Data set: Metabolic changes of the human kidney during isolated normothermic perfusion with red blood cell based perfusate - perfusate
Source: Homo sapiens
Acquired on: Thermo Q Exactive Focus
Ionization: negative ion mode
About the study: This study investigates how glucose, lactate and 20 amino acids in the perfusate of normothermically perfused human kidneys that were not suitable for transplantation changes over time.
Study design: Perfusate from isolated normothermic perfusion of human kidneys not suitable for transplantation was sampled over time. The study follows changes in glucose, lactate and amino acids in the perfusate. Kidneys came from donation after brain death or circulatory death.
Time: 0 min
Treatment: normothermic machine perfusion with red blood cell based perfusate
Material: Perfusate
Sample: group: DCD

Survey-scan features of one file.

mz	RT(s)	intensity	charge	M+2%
203.129	124	5.6e6	1	-
201.066	124	6.1e5	-	-
236.105	124	3.1e5	-	-
143.107	124	1.0e9	1	-
287.222	124	9.4e6	1	2
309.204	124	2.0e6	1	-
195.905	124	4.7e5	-	-
225.110	125	2.5e6	1	-
277.202	125	4.6e5	-	-
213.078	125	7.6e5	-	-
330.918	125	4.2e5	-	-
171.102	125	4.5e5	-	-
143.155	126	1.3e6	-	-
194.906	126	2.8e6	-	-
129.092	128	8.4e5	-	-
238.913	131	3.5e5	-	-
160.935	133	1.7e6	-	-
159.939	134	4.7e5	-	-
115.076	138	7.8e5	1	-
134.865	141	5.5e5	-	-
92.928	162	1.2e6	-	-
87.009	174	1.3e6	1	-
208.934	180	4.9e5	-	-
279.039	180	5.3e5	-	-
121.029	187	4.0e5	-	-
171.008	190	1.9e6	-	-
135.031	193	7.5e6	-	-
171.008	193	2.0e6	1	-
136.034	194	3.4e5	-	-
94.925	194	8.3e5	-	-
173.005	195	6.4e5	-	-
171.008	197	1.9e6	-	-
125.946	203	6.4e5	-	-
123.949	203	5.5e5	-	-
70.946	205	1.9e6	-	-
87.972	205	1.1e6	-	-
197.973	205	8.7e5	-	-
198.954	205	4.7e5	-	-
142.973	206	3.2e6	-	-
140.976	206	3.1e6	-	-
195.976	206	1.8e6	-	-
193.979	206	1.3e6	-	-
144.970	206	1.1e6	-	-
89.970	206	8.2e5	-	-
330.918	206	4.7e5	-	-
106.923	206	3.0e5	-	-
74.940	206	2.9e5	-	-
108.920	206	3.2e5	-	-
72.943	208	1.5e6	-	-
252.941	211	5.2e5	-	-
158.939	212	1.1e6	-	-
164.839	212	8.0e5	-	-
220.971	214	6.3e5	-	-
166.835	214	3.3e5	-	-
162.842	215	7.3e5	-	-
150.025	217	3.3e6	1	-
149.031	217	4.2e5	-	-
148.028	218	9.9e6	-	-
96.970	218	1.4e6	-	-
98.967	218	5.6e5	-	-
174.964	219	7.2e5	-	-
333.040	221	3.3e5	1	94
261.087	222	4.4e5	1	32
165.019	223	1.1e6	1	-
146.046	223	3.5e5	-	-
134.895	238	1.7e7	-	-
132.900	238	1.0e6	-	-
137.892	238	4.5e5	-	-
112.051	239	2.3e7	1	-
136.892	239	5.0e6	-	-
135.895	239	1.8e6	-	-
135.971	239	4.2e5	-	-
175.047	240	5.6e5	-	-
146.966	245	2.4e6	-	-
119.947	250	4.7e5	-	-
194.906	288	9.3e5	-	-
133.077	305	4.3e5	-	-
147.093	324	1.1e6	-	-
146.983	327	4.4e5	-	-
186.103	327	2.3e6	-	-
200.119	327	6.7e5	-	-
288.986	330	2.9e5	-	-
376.110	331	4.3e5	1	-
89.024	331	8.1e7	-	-
187.042	331	2.3e7	-	-
186.045	331	5.4e6	-	-
171.027	331	9.2e5	-	-
201.038	332	1.4e6	-	-
90.027	334	2.8e6	-	-
188.045	334	1.5e6	-	-
185.012	334	3.3e5	-	-
91.028	343	5.1e5	1	-
269.088	343	1.0e6	-	-
277.073	345	7.4e5	-	-
158.072	349	8.7e5	-	-
115.007	385	1.0e6	-	-
243.899	394	6.3e5	-	-
82.030	425	1.3e6	-	-
73.029	436	8.0e5	-	-
186.103	447	1.7e6	-	-
186.103	452	1.7e6	-	-
186.103	454	1.6e6	-	-
186.103	456	1.6e6	-	-
278.981	459	9.1e5	-	-
215.033	460	7.5e6	-	-
217.030	460	2.5e6	-	-
225.061	460	5.4e5	-	-
186.103	462	1.7e6	-	-
367.105	462	8.6e5	-	-
216.036	462	4.9e5	-	-
359.119	465	5.5e5	-	-
222.076	465	3.8e5	-	-
242.051	467	4.3e6	1	-
180.059	467	5.8e5	-	-
161.045	469	1.1e6	-	-
143.035	469	6.4e5	-	-
113.024	470	6.4e5	-	-
101.024	471	6.5e5	-	-
239.077	473	5.6e6	-	-
179.056	474	8.9e6	-	-
240.080	475	4.8e5	1	-
246.121	475	3.9e5	-	-
369.120	476	2.2e6	-	-
368.124	477	5.4e5	-	-
84.009	478	3.4e5	-	-
158.939	479	4.3e5	-	-
121.031	482	4.4e5	-	-
167.021	484	3.6e6	1	-
271.103	486	7.2e5	-	-
112.985	489	3.3e5	-	-
244.067	492	1.1e7	1	-
163.061	492	5.1e5	-	-
266.088	492	4.7e5	-	-
181.071	493	5.1e7	1	1
241.093	493	5.4e6	-	-
363.150	493	4.0e5	1	-
146.046	496	1.1e6	1	-
242.096	496	4.6e5	-	-
227.077	497	4.8e5	1	-
371.136	498	9.6e6	1	3
310.114	498	5.7e6	1	2
370.140	498	2.4e6	-	-
308.098	498	8.0e5	1	-
128.035	498	1.6e7	1	1
227.960	498	3.9e5	-	-
217.048	499	1.9e7	1	32
279.089	499	8.0e5	1	-
285.045	499	5.9e5	1	-
171.066	504	8.0e5	-	-
280.997	504	4.7e5	-	-
164.071	505	4.8e5	1	-
185.056	506	5.4e6	1	1
367.135	506	1.1e6	1	-
141.067	506	2.8e5	-	-
103.003	508	4.6e5	1	-
134.894	512	1.4e6	-	-
136.891	512	3.8e5	-	-
130.087	517	1.6e6	1	-
132.868	524	1.3e6	-	-
123.021	524	4.4e5	1	-
134.865	526	1.3e6	-	-
136.863	536	3.1e5	-	-
128.035	537	3.4e6	1	1
185.056	558	1.3e6	1	-
116.072	570	4.7e5	1	-
105.019	582	2.8e5	1	-
127.001	583	6.8e5	-	-
105.019	587	3.5e5	-	-
146.966	589	1.8e6	-	-
172.958	589	3.9e5	-	-
146.046	589	2.2e6	1	-
231.023	589	2.8e5	-	-
156.991	590	4.3e5	-	-
141.017	595	1.2e7	1	-
105.019	599	4.7e5	1	-
234.976	605	3.6e5	-	-
123.021	609	1.1e6	-	-
159.077	630	4.4e5	-	-
247.990	635	3.1e5	-	-
165.019	640	3.1e6	-	-
121.029	643	5.2e5	1	-
187.097	643	4.9e5	-	-
103.003	647	3.0e5	-	-
127.051	648	3.5e5	-	-
145.062	648	1.2e7	1	1
232.046	649	3.3e5	1	-
194.906	650	1.3e6	-	-
315.041	650	5.2e5	1	-
194.915	650	3.3e5	-	-
173.009	652	1.2e7	1	-
111.009	652	3.7e5	-	-
112.937	652	3.0e5	-	-
129.019	653	3.1e6	-	-
85.029	653	4.0e5	1	-
352.996	655	2.0e6	1	52
356.991	655	6.5e5	1	3
348.000	657	2.7e7	-	-
369.982	657	2.9e5	-	-
173.496	658	6.8e5	-	-
94.990	658	8.4e5	-	-
